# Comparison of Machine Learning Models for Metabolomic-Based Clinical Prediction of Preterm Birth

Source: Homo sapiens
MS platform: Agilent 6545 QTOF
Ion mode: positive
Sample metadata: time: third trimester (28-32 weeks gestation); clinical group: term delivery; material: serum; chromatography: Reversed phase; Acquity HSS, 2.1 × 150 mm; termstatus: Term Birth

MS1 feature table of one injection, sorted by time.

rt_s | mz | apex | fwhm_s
250 | 141.091 | 1.5e3 | 4
250 | 203.139 | 1.2e3 | 3
250 | 201.110 | 1.1e3 | 4
250 | 263.138 | 8.8e2 | 4
250 | 221.128 | 3.3e3 | 3
250 | 189.050 | 2.7e3 | 3
250 | 183.033 | 1.0e3 | 4
250 | 103.528 | 6.3e2 | 3
251 | 112.534 | 9.9e2 | 3
251 | 753.447 | 8.7e2 | 2
251 | 99.080 | 6.8e2 | 5
251 | 130.049 | 6.5e2 | 3
251 | 253.153 | 1.5e3 | 3
251 | 127.074 | 1.4e3 | 12
251 | 309.081 | 8.3e2 | 4
251 | 205.084 | 7.7e2 | 5
251 | 207.108 | 3.5e3 | 3
251 | 626.350 | 3.2e3 | 17
251 | 257.099 | 2.9e3 | 3
251 | 152.036 | 1.4e3 | 3
251 | 839.449 | 1.0e3 | 12
251 | 509.271 | 8.6e2 | 16
252 | 263.052 | 2.8e3 | 3
252 | 165.052 | 2.2e3 | 3
252 | 372.497 | 1.6e3 | 3
252 | 550.259 | 1.3e3 | 3
252 | 180.065 | 1.0e3 | 4
252 | 172.549 | 9.4e2 | 3
252 | 125.059 | 8.9e2 | 4
252 | 223.060 | 7.1e2 | 3
252 | 160.133 | 3.3e3 | 3
252 | 114.128 | 1.5e3 | 3
252 | 105.033 | 1.2e3 | 4
252 | 149.023 | 6.9e2 | 5
252 | 135.080 | 6.8e2 | 3
252 | 558.242 | 6.4e2 | 3
252 | 197.115 | 4.4e3 | 5
252 | 333.146 | 3.5e3 | 4
253 | 218.063 | 7.5e2 | 3
253 | 227.149 | 7.2e2 | 3
253 | 191.028 | 6.4e2 | 9
253 | 242.084 | 1.0e3 | 9
253 | 222.148 | 7.0e2 | 5
253 | 136.562 | 6.9e2 | 5
254 | 294.085 | 8.5e2 | 6
254 | 364.221 | 8.4e2 | 16
254 | 407.187 | 7.4e2 | 4
254 | 193.143 | 2.0e3 | 6
254 | 778.444 | 8.4e2 | 13
254 | 123.080 | 2.5e3 | 4
254 | 278.098 | 9.7e2 | 7
254 | 301.094 | 9.5e2 | 3
255 | 652.366 | 4.8e3 | 17
255 | 415.511 | 3.9e3 | 3
255 | 402.234 | 3.6e3 | 3
255 | 235.093 | 3.4e3 | 5
255 | 217.097 | 2.4e3 | 3
255 | 311.886 | 2.1e3 | 3
255 | 402.862 | 1.8e3 | 3
255 | 622.762 | 1.6e3 | 3
255 | 148.562 | 1.3e3 | 3
255 | 610.319 | 7.1e2 | 5
255 | 614.780 | 4.8e3 | 3
255 | 312.136 | 1.5e3 | 3
255 | 625.770 | 1.2e3 | 3
255 | 529.730 | 7.1e2 | 3
255 | 521.748 | 1.7e3 | 3
255 | 129.091 | 1.6e3 | 4
256 | 811.455 | 2.8e3 | 12
256 | 353.490 | 2.0e3 | 3
256 | 166.086 | 7.8e2 | 5
256 | 116.550 | 6.8e2 | 6
256 | 686.807 | 3.8e3 | 3
256 | 463.529 | 3.8e3 | 3
256 | 670.376 | 2.6e3 | 12
256 | 347.899 | 2.3e3 | 4
256 | 751.427 | 2.2e3 | 12
256 | 635.351 | 1.8e3 | 7
256 | 348.149 | 1.6e3 | 4
256 | 253.141 | 1.6e3 | 3
256 | 361.152 | 1.4e3 | 5
256 | 697.797 | 1.0e3 | 3
256 | 950.517 | 9.1e2 | 13
256 | 714.401 | 6.6e2 | 16
256 | 768.432 | 4.0e3 | 9
256 | 643.290 | 2.0e3 | 3
256 | 434.518 | 2.0e3 | 3
256 | 765.416 | 1.9e3 | 8
256 | 694.789 | 1.3e3 | 3
256 | 421.869 | 1.0e3 | 3
256 | 326.392 | 8.3e2 | 3
256 | 889.512 | 7.0e2 | 10
256 | 435.187 | 6.8e2 | 3
257 | 229.104 | 5.1e3 | 6
257 | 450.880 | 2.5e3 | 3
257 | 723.402 | 1.2e3 | 12
257 | 668.361 | 1.1e3 | 8
257 | 651.273 | 7.6e2 | 3
257 | 706.395 | 7.3e2 | 11
257 | 326.141 | 1.1e3 | 3
257 | 269.099 | 9.2e2 | 5
257 | 175.073 | 6.9e2 | 4
257 | 768.847 | 1.8e3 | 4
257 | 434.853 | 1.3e3 | 4
257 | 179.154 | 1.1e3 | 3
257 | 986.565 | 8.4e2 | 7
257 | 162.128 | 7.6e2 | 4
258 | 705.392 | 1.7e3 | 12
258 | 177.052 | 1.6e3 | 4
258 | 109.065 | 7.4e2 | 6
258 | 208.094 | 1.1e3 | 4
258 | 206.079 | 9.0e2 | 3
258 | 227.089 | 2.8e3 | 4
258 | 273.130 | 1.8e3 | 3
258 | 653.367 | 1.6e3 | 19
259 | 175.034 | 5.0e3 | 7
259 | 135.080 | 1.9e3 | 3
259 | 234.109 | 1.5e3 | 3
259 | 267.173 | 7.0e2 | 5
259 | 987.561 | 6.7e2 | 34
259 | 169.086 | 2.4e3 | 7
259 | 255.120 | 1.6e3 | 6
259 | 552.313 | 1.3e3 | 6
259 | 109.101 | 9.0e2 | 5
259 | 224.127 | 7.3e2 | 4
259 | 363.197 | 3.6e3 | 4
259 | 737.418 | 2.5e3 | 19
259 | 254.174 | 1.3e3 | 4
260 | 923.526 | 1.1e3 | 11
260 | 782.447 | 8.9e2 | 15
260 | 432.278 | 7.7e2 | 3
260 | 712.386 | 6.4e2 | 8
260 | 271.114 | 1.6e3 | 5
260 | 202.180 | 1.1e3 | 3
260 | 139.075 | 1.0e3 | 4
260 | 876.485 | 1.1e3 | 17
260 | 560.311 | 7.5e2 | 15
260 | 254.136 | 6.6e2 | 3
260 | 880.502 | 6.6e2 | 12
261 | 376.906 | 2.7e3 | 3
261 | 214.105 | 2.7e3 | 3
261 | 386.204 | 1.0e3 | 3
261 | 779.433 | 8.9e2 | 19
261 | 496.549 | 7.7e2 | 4
261 | 224.164 | 6.4e2 | 6
261 | 766.302 | 6.3e2 | 3
261 | 489.222 | 5.0e3 | 3
261 | 376.655 | 3.2e3 | 3
261 | 781.444 | 2.2e3 | 14
261 | 752.302 | 1.9e3 | 3
261 | 755.311 | 1.6e3 | 3
261 | 287.145 | 1.3e3 | 3
261 | 283.114 | 1.1e3 | 7
261 | 419.755 | 1.0e3 | 13
261 | 763.293 | 8.2e2 | 3
261 | 879.500 | 3.0e3 | 10
262 | 154.086 | 2.8e3 | 3
262 | 400.219 | 1.1e3 | 14
262 | 211.132 | 9.6e2 | 4
262 | 507.195 | 6.5e2 | 4
262 | 167.068 | 6.2e2 | 4
262 | 114.091 | 1.1e3 | 5
262 | 179.067 | 1.0e3 | 6
262 | 583.310 | 6.7e2 | 8
262 | 136.075 | 6.5e2 | 8
262 | 196.094 | 3.1e3 | 4
262 | 862.494 | 1.7e3 | 11
262 | 189.050 | 1.0e3 | 4
262 | 816.460 | 9.4e2 | 15
263 | 243.119 | 9.7e2 | 9
263 | 205.096 | 7.6e2 | 3
263 | 120.055 | 1.3e3 | 3
263 | 217.097 | 1.1e3 | 4
263 | 620.339 | 7.1e2 | 18
263 | 166.123 | 4.6e3 | 3
263 | 763.434 | 4.0e3 | 16
263 | 506.276 | 1.0e3 | 14
263 | 451.213 | 6.6e2 | 4
264 | 209.078 | 4.7e3 | 12
264 | 161.057 | 8.6e2 | 4
264 | 293.083 | 3.6e3 | 3
264 | 303.140 | 2.6e3 | 7
264 | 477.305 | 2.5e3 | 10
264 | 235.070 | 1.7e3 | 3
264 | 146.059 | 1.1e3 | 3
264 | 269.185 | 6.2e2 | 4
265 | 284.146 | 1.1e3 | 4
265 | 377.175 | 9.2e2 | 3
265 | 150.091 | 6.3e2 | 2
265 | 764.435 | 1.5e3 | 19
265 | 237.069 | 6.5e2 | 5
265 | 505.871 | 6.3e2 | 4
265 | 739.329 | 1.7e3 | 4
265 | 291.119 | 6.5e2 | 6
266 | 402.234 | 4.9e3 | 3
266 | 609.789 | 2.1e3 | 3
266 | 252.066 | 1.9e3 | 3
266 | 172.133 | 1.0e3 | 4
266 | 303.166 | 7.1e2 | 14
266 | 183.101 | 1.8e3 | 4
266 | 972.558 | 3.6e3 | 12
266 | 230.084 | 1.3e3 | 3
266 | 663.381 | 8.7e2 | 8
266 | 427.753 | 6.2e2 | 11
267 | 749.381 | 2.7e3 | 3
267 | 516.757 | 1.4e3 | 3
267 | 111.116 | 9.5e2 | 3
267 | 171.099 | 1.6e3 | 3
267 | 347.159 | 8.7e2 | 3
267 | 497.271 | 1.8e3 | 24
267 | 875.504 | 1.3e3 | 15
267 | 973.562 | 1.1e3 | 13
267 | 242.149 | 1.1e3 | 3
268 | 275.136 | 3.3e3 | 3
268 | 746.418 | 1.0e3 | 10
268 | 475.289 | 9.5e2 | 14
268 | 455.261 | 3.8e3 | 5
268 | 989.565 | 2.8e3 | 14
268 | 257.099 | 3.3e3 | 4
268 | 285.130 | 2.0e3 | 3
268 | 251.088 | 1.5e3 | 5
268 | 209.115 | 1.3e3 | 5
269 | 207.098 | 2.3e3 | 7
269 | 892.512 | 1.2e3 | 17
269 | 254.174 | 1.2e3 | 4
269 | 217.105 | 7.6e2 | 4
269 | 475.791 | 6.2e2 | 10
270 | 874.502 | 2.7e3 | 15
270 | 258.131 | 1.3e3 | 7
270 | 155.106 | 7.4e2 | 4
270 | 290.185 | 6.3e2 | 3
270 | 240.180 | 3.2e3 | 3
270 | 407.223 | 1.8e3 | 4
270 | 185.128 | 1.6e3 | 3
270 | 223.153 | 1.3e3 | 4
270 | 205.083 | 1.2e3 | 8
271 | 175.073 | 2.5e3 | 3
271 | 179.067 | 1.9e3 | 5
271 | 194.115 | 8.3e2 | 4
271 | 511.286 | 1.1e3 | 13
271 | 153.090 | 7.2e2 | 10
271 | 849.488 | 6.7e2 | 30
271 | 344.193 | 6.7e2 | 5
271 | 420.293 | 9.3e2 | 4
272 | 848.486 | 1.4e3 | 28
272 | 608.841 | 1.0e3 | 8
272 | 530.823 | 8.6e2 | 11
272 | 541.814 | 7.9e2 | 12
272 | 927.528 | 6.7e2 | 12
272 | 197.115 | 2.8e3 | 4
272 | 227.089 | 1.0e3 | 10
272 | 186.112 | 7.8e2 | 3
272 | 731.407 | 6.8e2 | 17
273 | 561.810 | 1.2e3 | 11
273 | 567.330 | 1.1e3 | 9
273 | 959.555 | 9.6e2 | 23
273 | 191.028 | 9.1e2 | 3
273 | 985.570 | 1.7e3 | 14
273 | 552.806 | 1.4e3 | 11
273 | 560.806 | 6.8e2 | 15
273 | 166.086 | 1.1e3 | 4
273 | 857.486 | 6.7e2 | 10
273 | 289.159 | 6.3e2 | 3
274 | 608.339 | 1.9e3 | 15
274 | 123.044 | 7.7e2 | 4
274 | 253.140 | 1.9e3 | 5
274 | 664.376 | 9.8e2 | 16
274 | 617.846 | 7.7e2 | 9
274 | 248.125 | 7.3e2 | 3
274 | 386.203 | 2.2e3 | 4
274 | 269.099 | 1.5e3 | 4
274 | 294.691 | 9.7e2 | 4
274 | 586.357 | 7.9e2 | 13
275 | 566.329 | 2.9e3 | 10
275 | 588.373 | 2.3e3 | 4
275 | 170.117 | 1.3e3 | 3
275 | 617.345 | 1.1e3 | 9
275 | 240.157 | 7.9e2 | 3
275 | 211.094 | 5.1e3 | 4
275 | 129.091 | 2.1e3 | 5
275 | 358.209 | 1.1e3 | 4
275 | 663.873 | 1.0e3 | 14
275 | 196.097 | 6.3e2 | 7
276 | 929.544 | 3.2e3 | 12
276 | 257.135 | 1.6e3 | 4
276 | 111.080 | 1.0e3 | 8
276 | 325.120 | 1.0e3 | 3
276 | 622.355 | 7.7e2 | 16
276 | 673.380 | 6.8e2 | 17
276 | 324.142 | 1.9e3 | 5
276 | 283.163 | 1.5e3 | 3
276 | 237.161 | 1.0e3 | 3
276 | 525.286 | 4.9e3 | 3
276 | 323.122 | 2.5e3 | 4
276 | 255.120 | 2.2e3 | 6
276 | 123.080 | 1.7e3 | 6
277 | 347.166 | 1.9e3 | 7
277 | 199.131 | 1.4e3 | 4
277 | 402.234 | 1.5e3 | 4
277 | 260.154 | 1.7e3 | 11
277 | 337.211 | 1.6e3 | 4
277 | 245.086 | 1.3e3 | 7
277 | 118.050 | 1.3e3 | 5
278 | 104.044 | 3.4e3 | 4
278 | 393.181 | 1.1e3 | 3
278 | 58.065 | 3.8e3 | 4
278 | 251.145 | 2.5e3 | 2
278 | 193.079 | 2.4e3 | 5
278 | 249.109 | 2.4e3 | 7
278 | 265.104 | 1.3e3 | 6
278 | 83.530 | 7.3e2 | 5
278 | 138.062 | 2.0e3 | 5
278 | 143.061 | 8.0e2 | 5
279 | 641.892 | 6.8e2 | 12
279 | 139.075 | 1.4e3 | 5
279 | 252.158 | 1.1e3 | 3
279 | 451.249 | 1.0e3 | 4
279 | 221.078 | 1.4e3 | 5
279 | 135.080 | 1.3e3 | 4
279 | 469.277 | 9.4e2 | 7
279 | 203.044 | 7.5e2 | 4
280 | 234.122 | 1.1e3 | 4
280 | 192.101 | 1.7e3 | 4
280 | 195.099 | 3.5e3 | 5
280 | 137.096 | 8.7e2 | 6
281 | 183.062 | 2.8e3 | 4
281 | 307.099 | 1.4e3 | 3
281 | 143.069 | 6.2e2 | 3
281 | 719.408 | 1.5e3 | 18
281 | 205.044 | 1.2e3 | 3
281 | 243.114 | 7.7e2 | 4
281 | 120.531 | 7.7e2 | 3
281 | 233.115 | 3.2e3 | 3
281 | 420.293 | 1.5e3 | 3
282 | 207.099 | 4.4e3 | 5
282 | 279.119 | 1.1e3 | 6
282 | 720.411 | 7.3e2 | 20
282 | 169.086 | 1.8e3 | 4
282 | 244.084 | 1.6e3 | 4
282 | 672.878 | 9.1e2 | 15
282 | 449.213 | 7.8e2 | 4
283 | 283.151 | 4.6e3 | 6
283 | 229.106 | 3.6e3 | 4
283 | 163.549 | 1.6e3 | 3
283 | 257.135 | 1.4e3 | 5
283 | 699.439 | 8.9e2 | 8
283 | 283.006 | 7.3e2 | 3
283 | 285.004 | 6.8e2 | 4
283 | 211.057 | 6.6e2 | 4
283 | 213.073 | 6.5e2 | 4
283 | 386.203 | 2.3e3 | 3
283 | 250.143 | 1.7e3 | 3
283 | 207.064 | 1.4e3 | 10
283 | 471.736 | 1.3e3 | 3
283 | 728.413 | 1.3e3 | 10
283 | 719.910 | 1.0e3 | 10
283 | 350.224 | 9.7e2 | 7
283 | 375.177 | 8.9e2 | 3
283 | 289.101 | 7.6e2 | 4
283 | 143.036 | 7.5e2 | 3
283 | 735.438 | 4.1e3 | 15
283 | 335.135 | 2.4e3 | 3
283 | 143.118 | 1.9e3 | 3
283 | 103.054 | 1.2e3 | 3
284 | 569.313 | 2.4e3 | 3
284 | 223.110 | 1.4e3 | 3
284 | 774.942 | 1.2e3 | 11
284 | 283.114 | 1.1e3 | 8
284 | 219.099 | 9.1e2 | 8
284 | 727.410 | 7.3e2 | 11
284 | 452.736 | 2.2e3 | 5
284 | 211.131 | 1.3e3 | 4
285 | 156.138 | 2.8e3 | 3
285 | 677.397 | 2.2e3 | 11
285 | 196.131 | 1.4e3 | 4
285 | 461.217 | 1.0e3 | 3
285 | 265.121 | 1.4e3 | 3
285 | 775.444 | 1.3e3 | 11
285 | 325.120 | 6.4e2 | 6
285 | 608.756 | 2.1e3 | 3
285 | 323.122 | 1.8e3 | 3
285 | 411.495 | 1.6e3 | 3
285 | 238.143 | 1.2e3 | 4
285 | 783.946 | 1.1e3 | 11
285 | 616.738 | 8.8e2 | 3
285 | 343.135 | 7.5e2 | 4
286 | 597.765 | 2.4e3 | 3
286 | 830.476 | 1.5e3 | 13
286 | 921.428 | 1.1e3 | 3
286 | 483.775 | 6.7e2 | 13
286 | 383.129 | 3.3e3 | 4
286 | 323.094 | 7.7e2 | 4
286 | 736.440 | 1.6e3 | 17
286 | 223.143 | 9.3e2 | 4
286 | 678.397 | 9.2e2 | 13
286 | 451.216 | 9.0e2 | 3
286 | 592.344 | 8.6e2 | 7
286 | 217.083 | 7.6e2 | 5
286 | 806.459 | 6.5e2 | 12
286 | 838.977 | 6.2e2 | 13
